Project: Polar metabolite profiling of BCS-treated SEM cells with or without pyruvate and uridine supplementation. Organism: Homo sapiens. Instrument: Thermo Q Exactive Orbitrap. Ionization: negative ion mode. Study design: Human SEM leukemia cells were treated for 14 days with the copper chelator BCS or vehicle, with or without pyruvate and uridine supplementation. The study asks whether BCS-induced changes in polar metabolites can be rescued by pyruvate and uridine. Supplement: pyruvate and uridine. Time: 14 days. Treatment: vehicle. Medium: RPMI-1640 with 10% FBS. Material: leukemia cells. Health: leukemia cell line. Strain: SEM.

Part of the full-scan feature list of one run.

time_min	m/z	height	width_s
6.10	408.046	3.1e5	15
6.10	418.044	8.9e4	9
6.10	407.028	8.7e4	9
6.11	165.041	1.0e6	43
6.11	115.004	2.5e5	28
6.11	100.012	1.5e5	25
6.11	135.971	1.5e5	54
6.11	427.054	1.4e5	23
6.11	131.023	1.4e5	18
6.11	136.101	1.4e5	10
6.11	422.003	1.3e5	27
6.11	154.048	8.4e4	10
6.11	142.014	8.3e4	7
6.11	198.061	7.8e4	13
6.11	274.895	6.6e4	7
6.11	574.082	5.7e4	16
6.13	364.052	3.5e5	17
6.13	87.009	8.0e5	43
6.13	289.037	4.6e5	13
6.13	538.012	4.5e5	28
6.13	227.202	3.9e5	27
6.13	226.996	3.4e5	18
6.13	401.057	2.7e5	23
6.13	390.049	2.7e5	33
6.13	348.996	2.5e5	71
6.13	88.988	2.4e5	13
6.13	229.958	1.6e5	4
6.13	423.058	1.5e5	10
6.13	294.179	1.5e5	6
6.13	118.014	1.4e5	15
6.13	608.974	1.4e5	3
6.13	154.981	1.4e5	27
6.13	372.026	1.3e5	6
6.13	288.041	1.3e5	4
6.13	113.991	1.2e5	13
6.13	389.052	1.2e5	7
6.13	333.019	1.0e5	10
6.13	517.212	1.0e5	4
6.13	250.144	9.4e4	11
6.13	317.043	8.7e4	4
6.13	277.181	8.6e4	6
6.13	307.047	8.4e4	12
6.13	312.172	6.6e4	13
6.16	145.014	1.2e6	7
6.16	130.023	7.7e5	30
6.16	277.018	3.8e5	35
6.16	197.977	1.8e5	7
6.16	228.993	1.1e5	15
6.18	595.980	7.3e4	18
6.18	84.332	2.6e5	16
6.18	144.002	2.3e5	10
6.18	80.780	2.1e5	9
6.18	191.039	2.1e5	28
6.18	163.025	1.9e5	19
6.18	321.046	1.4e5	20
6.18	200.986	1.2e5	42
6.18	119.035	1.1e5	9
6.18	72.993	9.6e4	9
6.18	201.113	9.3e4	21
6.18	245.038	9.1e4	4
6.18	113.061	8.7e4	7
6.18	231.012	8.6e4	12
6.18	84.444	7.9e4	21
6.18	291.008	7.6e4	13
6.18	129.030	6.7e4	9
6.18	118.030	6.5e4	10
6.18	814.919	6.3e4	10
6.21	780.952	3.6e5	43
6.21	154.996	9.2e4	12
6.21	169.000	7.7e4	12
6.21	156.001	6.8e4	7
6.21	153.946	6.4e4	9
6.21	116.983	6.4e4	7
6.21	236.105	5.6e4	12
6.23	219.015	1.3e5	15
6.23	193.024	9.8e4	12
6.23	172.025	9.0e4	7
6.23	395.179	8.3e4	9
6.23	103.004	7.6e4	10
6.23	233.016	7.2e4	22
6.26	143.108	1.0e6	49
6.26	115.076	9.8e5	78
6.26	129.092	4.5e5	141
6.26	264.160	1.9e5	9
6.26	196.040	1.7e5	24
6.26	165.019	1.6e5	12
6.26	112.012	1.6e5	12
6.26	98.025	1.4e5	18
6.26	177.092	1.1e5	9
6.26	229.959	8.6e4	3
6.26	274.892	7.6e4	23
6.26	141.092	6.4e4	12
6.26	429.051	5.7e4	7
6.28	362.956	1.2e5	46
6.28	187.022	3.2e5	54
6.28	157.087	2.9e5	140
6.28	363.017	2.4e5	9
6.28	106.996	2.2e5	12
6.28	185.155	1.7e5	116
6.28	350.004	1.4e5	67
